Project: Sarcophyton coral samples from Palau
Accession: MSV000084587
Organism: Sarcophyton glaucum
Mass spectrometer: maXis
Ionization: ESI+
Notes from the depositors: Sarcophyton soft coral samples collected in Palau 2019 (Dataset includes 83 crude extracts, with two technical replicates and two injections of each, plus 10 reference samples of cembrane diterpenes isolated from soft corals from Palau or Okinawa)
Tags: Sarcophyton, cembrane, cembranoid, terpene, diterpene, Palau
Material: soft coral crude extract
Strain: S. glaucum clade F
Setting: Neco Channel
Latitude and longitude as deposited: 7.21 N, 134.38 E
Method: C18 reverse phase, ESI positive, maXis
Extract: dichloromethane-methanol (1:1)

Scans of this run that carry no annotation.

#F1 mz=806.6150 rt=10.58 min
|| Product m/z || rel. int. [%] ||
|| 109.0752 || 2 ||
|| 255.1956 || 1 ||
|| 361.2839 || 1 ||
|| 401.2381 || 1 ||
|| 423.3619 || 1 ||
|| 547.3339 || 1 ||
|| 674.4745 || 1 ||
|| 741.5906 || 2 ||
|| 785.6147 || 1 ||
|| 802.6316 || 1 ||
|| 802.9105 || 2 ||
|| 803.2176 || 1 ||
|| 803.5924 || 4 ||
|| 803.6486 || 2 ||
|| 804.5579 || 1 ||
|| 804.6144 || 3 ||
|| 804.6774 || 2 ||
|| 806.6138 || 100 ||

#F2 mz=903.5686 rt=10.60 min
|| Product m/z || rel. int. [%] ||
|| 503.2420 || 12 ||
|| 521.2514 || 7 ||
|| 537.2486 || 14 ||
|| 538.2543 || 45 ||
|| 539.2588 || 14 ||
|| 565.2441 || 34 ||
|| 566.2482 || 11 ||
|| 581.2738 || 11 ||
|| 606.2467 || 6 ||
|| 607.2532 || 18 ||
|| 608.2623 || 6 ||
|| 624.2560 || 8 ||
|| 625.2658 || 100 ||
|| 626.2690 || 38 ||
|| 627.2690 || 9 ||
|| 885.5582 || 29 ||
|| 886.5601 || 14 ||
|| 903.5695 || 89 ||

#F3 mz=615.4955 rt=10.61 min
|| Product m/z || rel. int. [%] ||
|| 137.0730 || 3 ||
|| 201.1469 || 3 ||
|| 309.2081 || 7 ||
|| 310.2090 || 4 ||
|| 331.2446 || 3 ||
|| 356.2200 || 4 ||
|| 357.2314 || 20 ||
|| 358.2298 || 4 ||
|| 359.2196 || 6 ||
|| 360.2463 || 3 ||
|| 363.2764 || 4 ||
|| 513.3833 || 3 ||
|| 553.4521 || 4 ||
|| 557.4617 || 4 ||
|| 612.4710 || 11 ||
|| 612.5240 || 10 ||
|| 613.4785 || 57 ||
|| 615.4946 || 100 ||

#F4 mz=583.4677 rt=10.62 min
|| Product m/z || rel. int. [%] ||
|| 282.2694 || 3 ||
|| 323.1865 || 3 ||
|| 324.1903 || 3 ||
|| 325.2039 || 37 ||
|| 326.2053 || 10 ||
|| 327.1808 || 4 ||
|| 327.2201 || 18 ||
|| 328.1903 || 3 ||
|| 328.2259 || 4 ||
|| 329.2295 || 3 ||
|| 331.2137 || 5 ||
|| 331.2550 || 3 ||
|| 580.4406 || 16 ||
|| 580.6318 || 9 ||
|| 581.4228 || 56 ||
|| 581.4472 || 61 ||
|| 581.6415 || 4 ||
|| 583.4653 || 100 ||

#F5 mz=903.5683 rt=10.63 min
|| Product m/z || rel. int. [%] ||
|| 503.2387 || 16 ||
|| 521.2532 || 10 ||
|| 522.2601 || 5 ||
|| 537.2474 || 16 ||
|| 538.2546 || 37 ||
|| 539.2594 || 13 ||
|| 565.2432 || 31 ||
|| 566.2473 || 16 ||
|| 581.2769 || 11 ||
|| 582.2782 || 7 ||
|| 607.2554 || 20 ||
|| 624.2610 || 9 ||
|| 625.2648 || 100 ||
|| 626.2693 || 40 ||
|| 627.2705 || 10 ||
|| 885.5579 || 26 ||
|| 886.5604 || 13 ||
|| 903.5689 || 84 ||

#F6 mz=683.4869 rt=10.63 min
|| Product m/z || rel. int. [%] ||
|| 323.2234 || 4 ||
|| 339.2232 || 5 ||
|| 360.2811 || 11 ||
|| 362.2961 || 4 ||
|| 367.2174 || 5 ||
|| 383.2482 || 24 ||
|| 384.2540 || 4 ||
|| 399.2443 || 87 ||
|| 400.2468 || 26 ||
|| 424.2812 || 22 ||
|| 427.2405 || 8 ||
|| 616.5275 || 22 ||
|| 617.5314 || 12 ||
|| 618.5411 || 4 ||
|| 623.4578 || 5 ||
|| 680.5252 || 61 ||
|| 681.5275 || 31 ||
|| 683.4876 || 100 ||

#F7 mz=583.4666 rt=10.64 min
|| Product m/z || rel. int. [%] ||
|| 137.0397 || 3 ||
|| 181.0630 || 4 ||
|| 189.1451 || 3 ||
|| 282.2601 || 5 ||
|| 324.1922 || 8 ||
|| 325.2047 || 44 ||
|| 326.2044 || 12 ||
|| 327.2198 || 18 ||
|| 328.1926 || 4 ||
|| 329.2341 || 6 ||
|| 331.2545 || 3 ||
|| 580.4388 || 13 ||
|| 580.6320 || 13 ||
|| 581.2825 || 8 ||
|| 581.3560 || 6 ||
|| 581.4552 || 100 ||
|| 581.6478 || 6 ||
|| 583.4647 || 74 ||

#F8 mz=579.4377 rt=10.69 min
|| Product m/z || rel. int. [%] ||
|| 323.1887 || 100 ||
|| 324.1913 || 27 ||
|| 325.2001 || 12 ||
|| 341.1975 || 4 ||
|| 579.4382 || 8 ||

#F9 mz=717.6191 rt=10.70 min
|| Product m/z || rel. int. [%] ||
|| 108.0215 || 25 ||
|| 323.1885 || 15 ||
|| 334.3004 || 4 ||
|| 349.1900 || 3 ||
|| 352.3125 || 100 ||
|| 353.3153 || 24 ||
|| 354.3171 || 4 ||
|| 398.3019 || 7 ||
|| 416.3127 || 100 ||
|| 417.3170 || 24 ||
|| 418.3138 || 9 ||

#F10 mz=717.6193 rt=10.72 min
|| Product m/z || rel. int. [%] ||
|| 108.0219 || 24 ||
|| 334.3008 || 4 ||
|| 352.3124 || 100 ||
|| 353.3160 || 24 ||
|| 354.3190 || 3 ||
|| 398.3026 || 7 ||
|| 416.3134 || 94 ||
|| 417.3166 || 27 ||
|| 418.3169 || 6 ||

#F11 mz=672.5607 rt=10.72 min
|| Product m/z || rel. int. [%] ||
|| 90.0095 || 4 ||
|| 108.0219 || 17 ||
|| 334.3016 || 7 ||
|| 352.3124 || 100 ||
|| 353.3171 || 23 ||
|| 398.3015 || 4 ||
|| 416.3119 || 35 ||
|| 417.3144 || 9 ||

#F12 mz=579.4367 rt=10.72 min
|| Product m/z || rel. int. [%] ||
|| 165.0716 || 12 ||
|| 296.3224 || 15 ||
|| 300.3106 || 11 ||
|| 309.1212 || 14 ||
|| 323.1871 || 100 ||
|| 324.1878 || 13 ||
|| 325.2063 || 77 ||
|| 326.2334 || 12 ||
|| 327.2172 || 33 ||
|| 328.2171 || 14 ||
|| 337.1501 || 13 ||
|| 341.1965 || 22 ||
|| 576.4578 || 20 ||
|| 576.5012 || 24 ||
|| 577.3447 || 14 ||
|| 577.4128 || 26 ||
|| 577.4698 || 27 ||
|| 579.4362 || 85 ||

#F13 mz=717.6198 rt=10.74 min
|| Product m/z || rel. int. [%] ||
|| 90.0089 || 3 ||
|| 108.0218 || 23 ||
|| 334.3009 || 3 ||
|| 349.1888 || 7 ||
|| 352.3125 || 100 ||
|| 353.3149 || 27 ||
|| 398.3000 || 8 ||
|| 416.3135 || 83 ||
|| 417.3167 || 22 ||
|| 418.3150 || 6 ||

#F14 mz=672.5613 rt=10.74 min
|| Product m/z || rel. int. [%] ||
|| 90.0081 || 5 ||
|| 108.0217 || 17 ||
|| 334.3023 || 9 ||
|| 352.3130 || 100 ||
|| 353.3161 || 21 ||
|| 398.3002 || 4 ||
|| 416.3136 || 32 ||
|| 417.3153 || 10 ||
|| 422.3034 || 4 ||
|| 612.5320 || 3 ||
|| 670.5619 || 3 ||

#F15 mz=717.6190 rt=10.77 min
|| Product m/z || rel. int. [%] ||
|| 90.0096 || 5 ||
|| 108.0212 || 27 ||
|| 334.3033 || 6 ||
|| 349.1895 || 32 ||
|| 350.1909 || 5 ||
|| 352.3125 || 100 ||
|| 353.3167 || 30 ||
|| 354.3183 || 3 ||
|| 369.3447 || 8 ||
|| 398.3034 || 5 ||
|| 416.3138 || 95 ||
|| 417.3160 || 21 ||
|| 418.3104 || 7 ||

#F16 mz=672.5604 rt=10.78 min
|| Product m/z || rel. int. [%] ||
|| 90.0081 || 4 ||
|| 108.0213 || 27 ||
|| 334.2993 || 6 ||
|| 335.3012 || 5 ||
|| 352.3119 || 100 ||
|| 353.3160 || 21 ||
|| 358.3003 || 7 ||
|| 398.2988 || 6 ||
|| 416.3120 || 47 ||
|| 417.3136 || 10 ||
|| 422.2951 || 6 ||
|| 604.5259 || 59 ||
|| 605.5344 || 25 ||
|| 606.5396 || 9 ||
|| 607.5399 || 6 ||
|| 612.5278 || 6 ||
|| 669.5269 || 17 ||
|| 670.5516 || 24 ||

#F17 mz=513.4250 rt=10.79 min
|| Product m/z || rel. int. [%] ||
|| 123.0174 || 1 ||
|| 123.0553 || 2 ||
|| 228.2178 || 1 ||
|| 251.1121 || 1 ||
|| 255.1036 || 1 ||
|| 256.2497 || 10 ||
|| 257.2498 || 5 ||
|| 274.2635 || 1 ||
|| 283.2500 || 12 ||
|| 284.2518 || 3 ||
|| 335.1701 || 1 ||
|| 356.3802 || 7 ||
|| 357.3817 || 2 ||
|| 473.2687 || 1 ||
|| 510.5869 || 5 ||
|| 511.2178 || 1 ||
|| 511.4031 || 2 ||
|| 513.4240 || 100 ||

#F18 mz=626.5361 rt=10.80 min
|| Product m/z || rel. int. [%] ||
|| 84.9991 || 26 ||
|| 99.0168 || 4 ||
|| 135.0917 || 3 ||
|| 144.0795 || 4 ||
|| 191.1608 || 3 ||
|| 297.1936 || 5 ||
|| 309.2075 || 6 ||
|| 311.2125 || 8 ||
|| 312.2121 || 5 ||
|| 367.2645 || 3 ||
|| 369.2305 || 4 ||
|| 565.4540 || 9 ||
|| 567.4713 || 3 ||
|| 623.0302 || 13 ||
|| 623.4955 || 24 ||
|| 624.0306 || 4 ||
|| 624.5150 || 22 ||
|| 626.5347 || 100 ||

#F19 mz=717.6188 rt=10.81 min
|| Product m/z || rel. int. [%] ||
|| 90.0092 || 4 ||
|| 108.0221 || 12 ||
|| 147.0949 || 4 ||
|| 161.1105 || 6 ||
|| 184.0560 || 7 ||
|| 334.3016 || 3 ||
|| 349.1904 || 100 ||
|| 350.1945 || 25 ||
|| 352.3120 || 59 ||
|| 353.3137 || 12 ||
|| 369.3420 || 6 ||
|| 398.3068 || 5 ||
|| 416.3133 || 56 ||
|| 417.3149 || 16 ||
|| 418.3113 || 4 ||
|| 438.2933 || 4 ||
|| 714.5516 || 5 ||
|| 715.5718 || 11 ||

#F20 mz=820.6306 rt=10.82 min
|| Product m/z || rel. int. [%] ||
|| 759.5385 || 1 ||
|| 817.6331 || 1 ||
|| 818.6364 || 1 ||
|| 818.6917 || 1 ||
|| 820.6306 || 100 ||

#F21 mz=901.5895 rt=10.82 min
|| Product m/z || rel. int. [%] ||
|| 531.2347 || 9 ||
|| 559.2332 || 9 ||
|| 563.2628 || 15 ||
|| 564.2682 || 5 ||
|| 591.2597 || 100 ||
|| 592.2627 || 37 ||
|| 593.2657 || 9 ||
|| 607.2518 || 5 ||
|| 609.2303 || 4 ||
|| 622.2783 || 9 ||
|| 623.2861 || 31 ||
|| 624.2893 || 12 ||
|| 625.2700 || 11 ||
|| 626.2682 || 4 ||
|| 869.5618 || 18 ||
|| 870.5676 || 11 ||
|| 871.5687 || 4 ||
|| 901.5883 || 31 ||

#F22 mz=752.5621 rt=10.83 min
|| Product m/z || rel. int. [%] ||
|| 119.0594 || 5 ||
|| 121.0772 || 6 ||
|| 131.0623 || 5 ||
|| 133.0781 || 6 ||
|| 135.0951 || 5 ||
|| 203.1618 || 8 ||
|| 269.2150 || 9 ||
|| 294.3042 || 10 ||
|| 307.2892 || 10 ||
|| 361.2652 || 100 ||
|| 362.2702 || 32 ||
|| 392.2854 || 29 ||
|| 393.2919 || 9 ||
|| 466.3231 || 7 ||
|| 496.2987 || 5 ||
|| 611.5389 || 8 ||
|| 612.5428 || 5 ||
|| 752.5530 || 13 ||

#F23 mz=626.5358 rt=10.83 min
|| Product m/z || rel. int. [%] ||
|| 84.9989 || 13 ||
|| 99.0167 || 3 ||
|| 109.0730 || 3 ||
|| 144.0787 || 4 ||
|| 297.1923 || 5 ||
|| 309.2063 || 19 ||
|| 310.2101 || 5 ||
|| 311.2113 || 10 ||
|| 341.1999 || 3 ||
|| 367.2651 || 6 ||
|| 369.2363 || 3 ||
|| 565.4562 || 12 ||
|| 566.4598 || 8 ||
|| 567.4639 || 4 ||
|| 623.0276 || 11 ||
|| 623.5135 || 7 ||
|| 624.5175 || 19 ||
|| 626.5345 || 100 ||

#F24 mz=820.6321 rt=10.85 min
|| Product m/z || rel. int. [%] ||
|| 184.0535 || 1 ||
|| 496.3220 || 1 ||
|| 760.5417 || 1 ||
|| 817.5889 || 1 ||
|| 817.6802 || 1 ||
|| 818.6096 || 2 ||
|| 818.7238 || 1 ||
|| 820.6318 || 100 ||

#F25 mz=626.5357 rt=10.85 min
|| Product m/z || rel. int. [%] ||
|| 84.9999 || 10 ||
|| 99.0168 || 5 ||
|| 144.0797 || 4 ||
|| 279.2172 || 4 ||
|| 309.2087 || 100 ||
|| 310.2116 || 21 ||
|| 311.2129 || 8 ||
|| 369.2317 || 12 ||
|| 565.4584 || 37 ||
|| 566.4601 || 16 ||
|| 567.4700 || 4 ||
|| 623.0322 || 8 ||
|| 623.4665 || 4 ||
|| 623.5082 || 4 ||
|| 624.5140 || 9 ||
|| 626.5349 || 57 ||

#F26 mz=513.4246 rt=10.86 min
|| Product m/z || rel. int. [%] ||
|| 88.0467 || 3 ||
|| 149.1092 || 2 ||
|| 181.0671 || 2 ||
|| 205.0713 || 2 ||
|| 228.2132 || 4 ||
|| 237.0967 || 2 ||
|| 256.2504 || 11 ||
|| 283.2513 || 12 ||
|| 356.3797 || 9 ||
|| 510.5812 || 4 ||
|| 511.2541 || 2 ||
|| 513.4239 || 100 ||

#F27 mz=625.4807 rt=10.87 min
|| Product m/z || rel. int. [%] ||
|| 84.9999 || 3 ||
|| 279.2197 || 4 ||
|| 309.2084 || 100 ||
|| 310.2112 || 21 ||
|| 311.2123 || 4 ||
|| 369.2314 || 10 ||
|| 477.9835 || 3 ||
|| 540.0048 || 5 ||
|| 565.4577 || 22 ||
|| 566.4598 || 9 ||
|| 567.4664 || 3 ||
|| 622.0295 || 42 ||
|| 623.0323 || 10 ||
|| 623.4695 || 3 ||
|| 623.5045 || 4 ||
|| 625.4792 || 7 ||

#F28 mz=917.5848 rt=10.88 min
|| Product m/z || rel. int. [%] ||
|| 551.2654 || 100 ||
|| 552.2687 || 57 ||
|| 553.2729 || 17 ||
|| 554.2809 || 5 ||
|| 579.2553 || 5 ||
|| 607.2523 || 7 ||
|| 638.2713 || 5 ||
|| 639.2809 || 51 ||
|| 640.2858 || 21 ||
|| 641.2783 || 5 ||
|| 830.5778 || 13 ||
|| 831.5753 || 7 ||
|| 885.5656 || 4 ||
|| 886.5651 || 4 ||
|| 917.5846 || 67 ||

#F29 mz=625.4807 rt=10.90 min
|| Product m/z || rel. int. [%] ||
|| 279.2169 || 6 ||
|| 309.2080 || 100 ||
|| 310.2119 || 22 ||
|| 311.2145 || 3 ||
|| 369.2316 || 10 ||
|| 370.2365 || 3 ||
|| 565.4572 || 16 ||
|| 566.4614 || 6 ||
|| 622.0287 || 14 ||
|| 623.0324 || 4 ||
|| 625.4794 || 5 ||

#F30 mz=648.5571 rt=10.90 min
|| Product m/z || rel. int. [%] ||
|| 93.0422 || 41 ||
|| 121.0772 || 42 ||
|| 123.0927 || 41 ||
|| 133.0779 || 44 ||
|| 135.0935 || 77 ||
|| 145.0793 || 46 ||
|| 147.0945 || 44 ||
|| 149.1104 || 54 ||
|| 159.0970 || 54 ||
|| 161.1119 || 63 ||
|| 173.1135 || 40 ||
|| 199.1293 || 35 ||
|| 201.1469 || 36 ||
|| 213.1460 || 52 ||
|| 269.2141 || 100 ||
|| 287.2255 || 62 ||
|| 394.2682 || 35 ||
|| 586.5150 || 56 ||

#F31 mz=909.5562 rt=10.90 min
|| Product m/z || rel. int. [%] ||
|| 511.2440 || 4 ||
|| 537.2240 || 26 ||
|| 538.2286 || 10 ||
|| 555.2346 || 16 ||
|| 556.2381 || 8 ||
|| 581.2159 || 15 ||
|| 582.2213 || 4 ||
|| 587.2633 || 12 ||
|| 588.2673 || 5 ||
|| 613.2428 || 16 ||
|| 614.2502 || 7 ||
|| 629.2386 || 3 ||
|| 631.2529 || 100 ||
|| 632.2579 || 38 ||
|| 633.2593 || 8 ||
|| 909.5557 || 90 ||

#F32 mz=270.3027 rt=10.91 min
|| Product m/z || rel. int. [%] ||
|| 83.0584 || 3 ||
|| 102.1024 || 5 ||
|| 107.0584 || 3 ||
|| 186.2029 || 40 ||
|| 187.2037 || 6 ||
|| 226.2373 || 17 ||
|| 227.2418 || 2 ||
|| 254.2334 || 6 ||
|| 268.2507 || 3 ||
|| 270.3034 || 100 ||

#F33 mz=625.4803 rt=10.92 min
|| Product m/z || rel. int. [%] ||
|| 279.2175 || 7 ||
|| 308.2838 || 4 ||
|| 309.2080 || 100 ||
|| 310.2112 || 23 ||
|| 311.2130 || 5 ||
|| 369.2332 || 11 ||
|| 370.2348 || 4 ||
|| 540.0062 || 7 ||
|| 565.4557 || 25 ||
|| 566.4597 || 7 ||
|| 622.0280 || 51 ||
|| 623.0319 || 11 ||
|| 625.4810 || 10 ||

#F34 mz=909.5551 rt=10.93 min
|| Product m/z || rel. int. [%] ||
|| 537.2249 || 24 ||
|| 538.2265 || 7 ||
|| 555.2347 || 20 ||
|| 556.2393 || 7 ||
|| 581.2154 || 17 ||
|| 582.2190 || 4 ||
|| 587.2629 || 14 ||
|| 588.2657 || 5 ||
|| 613.2428 || 19 ||
|| 614.2429 || 9 ||
|| 631.2532 || 100 ||
|| 632.2552 || 38 ||
|| 633.2568 || 7 ||
|| 909.5557 || 85 ||

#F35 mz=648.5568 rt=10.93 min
|| Product m/z || rel. int. [%] ||
|| 121.0770 || 5 ||
|| 137.0577 || 4 ||
|| 161.1108 || 5 ||
|| 201.1463 || 4 ||
|| 330.2675 || 33 ||
|| 331.2729 || 7 ||
|| 332.2840 || 11 ||
|| 348.2878 || 4 ||
|| 394.2684 || 67 ||
|| 395.2704 || 18 ||
|| 404.3055 || 4 ||
|| 586.5152 || 100 ||
|| 587.5198 || 41 ||
|| 588.5199 || 7 ||
|| 589.4352 || 4 ||
|| 635.4913 || 5 ||
|| 645.5212 || 7 ||
|| 646.5186 || 5 ||

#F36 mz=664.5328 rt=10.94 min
|| Product m/z || rel. int. [%] ||
|| 136.0498 || 2 ||
|| 147.9927 || 2 ||
|| 149.1143 || 3 ||
|| 279.1074 || 2 ||
|| 344.2822 || 12 ||
|| 345.2835 || 4 ||
|| 346.3002 || 3 ||
|| 358.2994 || 2 ||
|| 408.2841 || 35 ||
|| 409.2886 || 5 ||
|| 410.2944 || 2 ||
|| 600.5320 || 28 ||
|| 601.5317 || 14 ||
|| 603.4683 || 3 ||
|| 661.4495 || 2 ||
|| 661.4915 || 3 ||
|| 662.5226 || 3 ||
|| 664.5328 || 100 ||

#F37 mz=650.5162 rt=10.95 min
|| Product m/z || rel. int. [%] ||
|| 85.0004 || 2 ||
|| 137.0570 || 2 ||
|| 330.2667 || 11 ||
|| 331.2721 || 3 ||
|| 332.2832 || 5 ||
|| 348.2778 || 2 ||
|| 394.2674 || 27 ||
|| 395.2708 || 8 ||
|| 396.2703 || 1 ||
|| 586.5167 || 38 ||
|| 587.5201 || 17 ||
|| 588.5211 || 3 ||
|| 635.5007 || 2 ||
|| 650.5159 || 100 ||

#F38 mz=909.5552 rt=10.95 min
|| Product m/z || rel. int. [%] ||
|| 511.2481 || 3 ||
|| 537.2256 || 24 ||
|| 538.2308 || 8 ||
|| 555.2349 || 21 ||
|| 556.2382 || 7 ||
|| 581.2158 || 15 ||
|| 582.2187 || 7 ||
|| 587.2624 || 13 ||
|| 588.2653 || 5 ||
|| 613.2423 || 16 ||
|| 614.2431 || 7 ||
|| 631.2526 || 100 ||
|| 632.2560 || 37 ||
|| 633.2585 || 9 ||
|| 909.5549 || 85 ||

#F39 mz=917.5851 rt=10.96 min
|| Product m/z || rel. int. [%] ||
|| 503.2408 || 8 ||
|| 521.2505 || 5 ||
|| 552.2722 || 10 ||
|| 565.2466 || 9 ||
|| 579.2593 || 33 ||
|| 580.2639 || 18 ||
|| 606.2462 || 8 ||
|| 607.2552 || 25 ||
|| 608.2576 || 11 ||
|| 639.2816 || 68 ||
|| 640.2855 || 30 ||
|| 641.2866 || 7 ||
|| 799.5558 || 7 ||
|| 800.5621 || 4 ||
|| 885.5582 || 41 ||
|| 886.5621 || 26 ||
|| 887.5630 || 10 ||
|| 917.5836 || 100 ||

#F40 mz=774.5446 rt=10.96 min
|| Product m/z || rel. int. [%] ||
|| 120.9405 || 25 ||
|| 163.9875 || 71 ||
|| 307.2896 || 29 ||
|| 414.2685 || 8 ||
|| 463.2159 || 25 ||
|| 464.2207 || 8 ||
|| 611.5394 || 7 ||
|| 612.5331 || 7 ||
|| 633.5226 || 50 ||
|| 634.5278 || 19 ||
|| 635.5292 || 8 ||
|| 651.5372 || 10 ||
|| 731.4995 || 100 ||
|| 732.5049 || 53 ||
|| 733.4976 || 9 ||
|| 771.6099 || 15 ||
|| 772.5762 || 26 ||
|| 774.5442 || 80 ||

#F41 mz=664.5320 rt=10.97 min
|| Product m/z || rel. int. [%] ||
|| 279.1079 || 20 ||
|| 344.2850 || 5 ||
|| 361.2712 || 5 ||
|| 408.2853 || 25 ||
|| 409.2884 || 10 ||
|| 422.2990 || 18 ||
|| 439.1957 || 12 ||
|| 495.2614 || 13 ||
|| 496.2677 || 6 ||
|| 551.3331 || 13 ||
|| 600.5282 || 30 ||
|| 601.5322 || 7 ||
|| 607.3978 || 6 ||
|| 607.4690 || 14 ||
|| 661.4807 || 14 ||
|| 661.5379 || 9 ||
|| 662.5254 || 15 ||
|| 664.5316 || 100 ||

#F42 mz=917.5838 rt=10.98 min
|| Product m/z || rel. int. [%] ||
|| 503.2405 || 8 ||
|| 521.2518 || 8 ||
|| 552.2718 || 14 ||
|| 565.2428 || 14 ||
|| 579.2599 || 41 ||
|| 580.2639 || 21 ||
|| 606.2468 || 9 ||
|| 607.2542 || 32 ||
|| 608.2565 || 12 ||
|| 639.2814 || 76 ||
|| 640.2852 || 32 ||
|| 641.2857 || 7 ||
|| 799.5554 || 10 ||
|| 800.5578 || 6 ||
|| 885.5582 || 48 ||
|| 886.5609 || 34 ||
|| 887.5651 || 10 ||
|| 917.5835 || 100 ||

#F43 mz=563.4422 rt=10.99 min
|| Product m/z || rel. int. [%] ||
|| 95.0211 || 25 ||
|| 96.0255 || 3 ||
|| 109.0382 || 2 ||
|| 119.0594 || 2 ||
|| 131.0629 || 2 ||
|| 163.0918 || 3 ||
|| 175.1288 || 2 ||
|| 189.1438 || 2 ||
|| 279.2162 || 2 ||
|| 307.1917 || 53 ||
|| 308.1960 || 12 ||
|| 309.2030 || 2 ||
|| 560.5198 || 4 ||
|| 561.3911 || 3 ||
|| 561.4443 || 2 ||
|| 563.4400 || 100 ||

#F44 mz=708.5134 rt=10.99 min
|| Product m/z || rel. int. [%] ||
|| 439.1991 || 15 ||
|| 440.2047 || 3 ||
|| 495.2621 || 70 ||
|| 496.2661 || 21 ||
|| 497.2701 || 5 ||
|| 551.3275 || 100 ||
|| 552.3296 || 34 ||
|| 553.3297 || 4 ||
|| 607.3906 || 95 ||
|| 608.3956 || 39 ||
|| 609.3956 || 8 ||
|| 663.4553 || 66 ||
|| 664.4600 || 34 ||
|| 665.4587 || 8 ||

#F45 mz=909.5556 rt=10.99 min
|| Product m/z || rel. int. [%] ||
|| 537.2256 || 28 ||
|| 538.2300 || 7 ||
|| 555.2365 || 21 ||
|| 556.2406 || 9 ||
|| 581.2127 || 14 ||
|| 582.2106 || 9 ||
|| 587.2645 || 26 ||
|| 588.2600 || 5 ||
|| 613.2424 || 20 ||
|| 614.2443 || 11 ||
|| 628.2449 || 7 ||
|| 629.2288 || 11 ||
|| 630.2355 || 12 ||
|| 631.2534 || 100 ||
|| 632.2600 || 36 ||
|| 633.2515 || 11 ||
|| 907.6629 || 5 ||
|| 909.5527 || 83 ||

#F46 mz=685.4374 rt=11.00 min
|| Product m/z || rel. int. [%] ||
|| 682.5995 || 1 ||
|| 685.4373 || 100 ||

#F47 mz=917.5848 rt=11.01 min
|| Product m/z || rel. int. [%] ||
|| 503.2441 || 9 ||
|| 521.2523 || 6 ||
|| 552.2713 || 13 ||
|| 565.2438 || 14 ||
|| 566.2460 || 7 ||
|| 579.2611 || 42 ||
|| 580.2674 || 22 ||
|| 606.2454 || 8 ||
|| 607.2560 || 25 ||
|| 608.2586 || 11 ||
|| 639.2826 || 78 ||
|| 640.2855 || 34 ||
|| 641.2866 || 9 ||
|| 799.5573 || 9 ||
|| 885.5603 || 41 ||
|| 886.5611 || 27 ||
|| 887.5632 || 7 ||
|| 917.5846 || 100 ||

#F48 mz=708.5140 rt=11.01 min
|| Product m/z || rel. int. [%] ||
|| 439.1995 || 15 ||
|| 440.2008 || 4 ||
|| 495.2633 || 77 ||
|| 496.2661 || 28 ||
|| 497.2705 || 4 ||
|| 551.3268 || 100 ||
|| 552.3302 || 32 ||
|| 553.3328 || 5 ||
|| 607.3912 || 92 ||
|| 608.3949 || 38 ||
|| 609.3969 || 7 ||
|| 663.4542 || 71 ||
|| 664.4581 || 33 ||
|| 665.4619 || 9 ||

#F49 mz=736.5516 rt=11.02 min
|| Product m/z || rel. int. [%] ||
|| 74.0662 || 19 ||
|| 75.0681 || 2 ||
|| 194.0615 || 2 ||
|| 358.2994 || 2 ||
|| 416.3074 || 19 ||
|| 417.3096 || 3 ||
|| 418.3197 || 2 ||
|| 480.3085 || 24 ||
|| 481.3109 || 7 ||
|| 551.3229 || 1 ||
|| 614.5460 || 5 ||
|| 615.5542 || 2 ||
|| 630.5423 || 3 ||
|| 670.5479 || 2 ||
|| 672.5569 || 30 ||
|| 673.5593 || 14 ||
|| 674.5643 || 5 ||
|| 736.5549 || 100 ||

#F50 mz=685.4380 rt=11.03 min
|| Product m/z || rel. int. [%] ||
|| 685.4376 || 100 ||

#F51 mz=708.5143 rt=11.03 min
|| Product m/z || rel. int. [%] ||
|| 439.1989 || 15 ||
|| 440.2001 || 4 ||
|| 495.2625 || 83 ||
|| 496.2661 || 27 ||
|| 497.2710 || 5 ||
|| 551.3274 || 100 ||
|| 552.3304 || 38 ||
|| 553.3336 || 6 ||
|| 607.3908 || 96 ||
|| 608.3948 || 42 ||
|| 609.3987 || 8 ||
|| 663.4548 || 75 ||
|| 664.4581 || 36 ||
|| 665.4604 || 8 ||

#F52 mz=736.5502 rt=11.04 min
|| Product m/z || rel. int. [%] ||
|| 74.0660 || 18 ||
|| 358.2988 || 1 ||
|| 374.3021 || 1 ||
|| 416.3093 || 14 ||
|| 417.3130 || 3 ||
|| 418.3258 || 2 ||
|| 480.3087 || 24 ||
|| 481.3127 || 5 ||
|| 482.3106 || 2 ||
|| 614.5528 || 3 ||
|| 615.5500 || 2 ||
|| 630.5497 || 2 ||
|| 669.5417 || 2 ||
|| 672.5573 || 25 ||
|| 673.5633 || 12 ||
|| 674.5580 || 2 ||
|| 733.5828 || 1 ||
|| 736.5546 || 100 ||

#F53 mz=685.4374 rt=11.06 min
|| Product m/z || rel. int. [%] ||
|| 682.5983 || 1 ||
|| 685.4373 || 100 ||

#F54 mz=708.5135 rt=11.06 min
|| Product m/z || rel. int. [%] ||
|| 439.1992 || 17 ||
|| 440.2023 || 4 ||
|| 495.2619 || 90 ||
|| 496.2653 || 27 ||
|| 497.2674 || 4 ||
|| 551.3273 || 98 ||
|| 552.3306 || 38 ||
|| 553.3335 || 6 ||
|| 607.3910 || 100 ||
|| 608.3951 || 40 ||
|| 609.3964 || 9 ||
|| 663.4539 || 76 ||
|| 664.4582 || 35 ||
|| 665.4630 || 8 ||

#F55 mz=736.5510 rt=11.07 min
|| Product m/z || rel. int. [%] ||
|| 74.0665 || 4 ||
|| 358.3007 || 1 ||
|| 369.3409 || 2 ||
|| 374.2914 || 2 ||
|| 416.3099 || 19 ||
|| 417.3125 || 6 ||
|| 418.3196 || 2 ||
|| 480.3094 || 30 ||
|| 481.3101 || 8 ||
|| 482.3071 || 2 ||
|| 614.5483 || 3 ||
|| 630.5446 || 3 ||
|| 669.5469 || 3 ||
|| 670.5540 || 2 ||
|| 672.5535 || 25 ||
|| 673.5576 || 12 ||
|| 674.5544 || 2 ||
|| 736.5547 || 100 ||

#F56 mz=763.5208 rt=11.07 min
|| Product m/z || rel. int. [%] ||
|| 101.0435 || 100 ||
|| 102.1015 || 26 ||
|| 226.9374 || 6 ||
|| 334.3080 || 6 ||
|| 377.2228 || 19 ||
|| 378.2249 || 7 ||
|| 379.2326 || 6 ||
|| 394.3254 || 7 ||
|| 395.3277 || 6 ||
|| 398.3009 || 4 ||
|| 440.3130 || 5 ||
|| 458.3248 || 10 ||
|| 459.3245 || 8 ||
|| 460.3251 || 5 ||
|| 707.5026 || 5 ||
|| 759.5930 || 5 ||
|| 760.5923 || 33 ||
|| 761.6000 || 14 ||

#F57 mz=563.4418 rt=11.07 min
|| Product m/z || rel. int. [%] ||
|| 95.0214 || 6 ||
|| 105.0445 || 4 ||
|| 135.0953 || 5 ||
|| 143.0641 || 4 ||
|| 158.9398 || 5 ||
|| 267.2600 || 5 ||
|| 282.2650 || 8 ||
|| 307.1908 || 22 ||
|| 308.1994 || 5 ||
|| 309.2063 || 10 ||
|| 560.3765 || 6 ||
|| 560.4634 || 7 ||
|| 560.5186 || 98 ||
|| 561.3041 || 6 ||
|| 561.3760 || 8 ||
|| 561.4500 || 30 ||
|| 561.5193 || 39 ||
|| 563.4413 || 100 ||

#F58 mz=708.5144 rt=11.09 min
|| Product m/z || rel. int. [%] ||
|| 383.1350 || 3 ||
|| 439.1987 || 12 ||
|| 440.1997 || 8 ||
|| 495.2621 || 74 ||
|| 496.2664 || 30 ||
|| 497.2742 || 4 ||
|| 551.3274 || 100 ||
|| 552.3327 || 38 ||
|| 553.3323 || 5 ||
|| 607.3905 || 76 ||
|| 608.3947 || 44 ||
|| 609.3980 || 8 ||
|| 639.5018 || 4 ||
|| 663.4542 || 70 ||
|| 664.4599 || 39 ||
|| 665.4634 || 7 ||

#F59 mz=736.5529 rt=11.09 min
|| Product m/z || rel. int. [%] ||
|| 74.0670 || 5 ||
|| 369.3427 || 3 ||
|| 383.3574 || 2 ||
|| 416.3084 || 28 ||
|| 417.3135 || 5 ||
|| 418.3293 || 2 ||
|| 454.2864 || 5 ||
|| 480.3092 || 39 ||
|| 481.3133 || 12 ||
|| 482.3148 || 2 ||
|| 614.5530 || 4 ||
|| 669.5436 || 5 ||
|| 672.5591 || 24 ||
|| 673.5604 || 14 ||
|| 674.5604 || 2 ||
|| 733.5969 || 3 ||
|| 734.6019 || 3 ||
|| 736.5540 || 100 ||

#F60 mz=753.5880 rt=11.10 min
|| Product m/z || rel. int. [%] ||
|| 119.0615 || 2 ||
|| 121.0758 || 1 ||
|| 147.0949 || 1 ||
|| 203.1656 || 3 ||
|| 307.2893 || 2 ||
|| 361.2654 || 15 ||
|| 362.2644 || 4 ||
|| 392.2852 || 5 ||
|| 469.3089 || 14 ||
|| 470.3114 || 5 ||
|| 497.3417 || 21 ||
|| 498.3467 || 7 ||
|| 611.5366 || 1 ||
|| 620.5587 || 2 ||
|| 621.5460 || 2 ||
|| 750.5936 || 2 ||
|| 751.5587 || 1 ||
|| 753.5891 || 100 ||

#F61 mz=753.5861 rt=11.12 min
|| Product m/z || rel. int. [%] ||
|| 81.0397 || 3 ||
|| 95.0578 || 3 ||
|| 133.0774 || 6 ||
|| 157.0785 || 4 ||
|| 203.1604 || 4 ||
|| 307.2931 || 4 ||
|| 361.2664 || 34 ||
|| 362.2729 || 9 ||
|| 371.2451 || 3 ||
|| 377.2249 || 3 ||
|| 392.2908 || 9 ||
|| 393.2877 || 3 ||
|| 469.3084 || 15 ||
|| 470.3166 || 5 ||
|| 497.3425 || 18 ||
|| 498.3469 || 6 ||
|| 620.5529 || 4 ||
|| 753.5883 || 100 ||

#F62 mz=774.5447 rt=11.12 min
|| Product m/z || rel. int. [%] ||
|| 120.9409 || 28 ||
|| 121.0769 || 8 ||
|| 145.9743 || 7 ||
|| 163.9880 || 69 ||
|| 307.2903 || 12 ||
|| 377.2206 || 7 ||
|| 414.2703 || 9 ||
|| 463.2200 || 28 ||
|| 611.5438 || 12 ||
|| 633.5236 || 47 ||
|| 634.5200 || 21 ||
|| 731.5016 || 100 ||
|| 732.5056 || 53 ||
|| 733.4999 || 17 ||
|| 771.6281 || 14 ||
|| 772.5799 || 23 ||
|| 772.6327 || 11 ||
|| 774.5439 || 83 ||

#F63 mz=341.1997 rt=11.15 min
|| Product m/z || rel. int. [%] ||
|| 154.1006 || 5 ||
|| 204.0424 || 6 ||
|| 209.0592 || 8 ||
|| 211.0698 || 6 ||
|| 339.1825 || 5 ||
|| 341.2025 || 100 ||

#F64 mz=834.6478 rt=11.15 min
|| Product m/z || rel. int. [%] ||
|| 834.6473 || 100 ||

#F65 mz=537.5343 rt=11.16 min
|| Product m/z || rel. int. [%] ||
|| 281.2827 || 18 ||
|| 282.2674 || 100 ||
|| 283.2704 || 28 ||
|| 299.2955 || 23 ||
|| 300.2977 || 6 ||

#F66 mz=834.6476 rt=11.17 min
|| Product m/z || rel. int. [%] ||
|| 834.6467 || 100 ||

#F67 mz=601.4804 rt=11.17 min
|| Product m/z || rel. int. [%] ||
|| 179.1239 || 1 ||
|| 180.1234 || 1 ||
|| 349.1941 || 1 ||
|| 598.5153 || 1 ||
|| 598.5717 || 1 ||
|| 599.5129 || 2 ||
|| 601.4793 || 100 ||

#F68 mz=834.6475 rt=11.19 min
|| Product m/z || rel. int. [%] ||
|| 834.6474 || 100 ||

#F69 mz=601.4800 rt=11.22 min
|| Product m/z || rel. int. [%] ||
|| 83.0556 || 1 ||
|| 95.0595 || 1 ||
|| 97.0363 || 1 ||
|| 179.1230 || 1 ||
|| 181.1363 || 1 ||
|| 348.2859 || 1 ||
|| 349.1892 || 1 ||
|| 378.2989 || 1 ||
|| 389.1812 || 1 ||
|| 598.5268 || 11 ||
|| 599.2953 || 2 ||
|| 599.5063 || 9 ||
|| 601.4792 || 100 ||

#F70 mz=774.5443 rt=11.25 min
|| Product m/z || rel. int. [%] ||
|| 120.9401 || 25 ||
|| 121.0754 || 6 ||
|| 145.9768 || 17 ||
|| 163.9870 || 69 ||
|| 307.2904 || 13 ||
|| 387.2435 || 13 ||
|| 463.2176 || 26 ||
|| 611.5378 || 14 ||
|| 612.5436 || 7 ||
|| 633.5215 || 41 ||
|| 634.5228 || 14 ||
|| 709.5605 || 7 ||
|| 731.5027 || 93 ||
|| 732.5030 || 67 ||
|| 733.5017 || 8 ||
|| 771.6188 || 17 ||
|| 772.5791 || 36 ||
|| 774.5418 || 100 ||

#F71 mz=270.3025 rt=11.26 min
|| Product m/z || rel. int. [%] ||
|| 100.0479 || 2 ||
|| 157.1637 || 2 ||
|| 186.2029 || 53 ||
|| 187.2076 || 4 ||
|| 226.2386 || 15 ||
|| 254.2350 || 3 ||
|| 268.2472 || 2 ||
|| 270.3028 || 100 ||

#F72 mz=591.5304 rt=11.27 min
|| Product m/z || rel. int. [%] ||
|| 95.0562 || 2 ||
|| 99.0185 || 2 ||
|| 181.0594 || 1 ||
|| 193.0701 || 1 ||
|| 251.1127 || 1 ||
|| 279.1045 || 1 ||
|| 310.2969 || 3 ||
|| 332.2581 || 1 ||
|| 335.2451 || 2 ||
|| 335.2824 || 28 ||
|| 336.2873 || 9 ||
|| 337.2607 || 8 ||
|| 356.3750 || 1 ||
|| 588.4425 || 3 ||
|| 588.5334 || 9 ||
|| 589.4265 || 4 ||
|| 589.5125 || 8 ||
|| 591.5321 || 100 ||

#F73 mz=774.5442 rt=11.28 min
|| Product m/z || rel. int. [%] ||
|| 104.0807 || 12 ||
|| 120.9415 || 38 ||
|| 145.9757 || 15 ||
|| 163.9884 || 73 ||
|| 307.2910 || 20 ||
|| 463.2159 || 22 ||
|| 464.2232 || 9 ||
|| 611.5347 || 22 ||
|| 633.5200 || 47 ||
|| 634.5268 || 20 ||
|| 651.5242 || 9 ||
|| 709.5613 || 13 ||
|| 731.5017 || 97 ||
|| 732.5045 || 39 ||
|| 733.5102 || 20 ||
|| 771.6268 || 17 ||
|| 772.5806 || 22 ||
|| 774.5448 || 100 ||

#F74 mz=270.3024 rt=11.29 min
|| Product m/z || rel. int. [%] ||
|| 102.1026 || 4 ||
|| 142.1348 || 3 ||
|| 184.1861 || 5 ||
|| 186.2043 || 30 ||
|| 187.2042 || 3 ||
|| 199.1038 || 2 ||
|| 204.0415 || 3 ||
|| 226.2360 || 10 ||
|| 227.2461 || 3 ||
|| 270.3026 || 100 ||
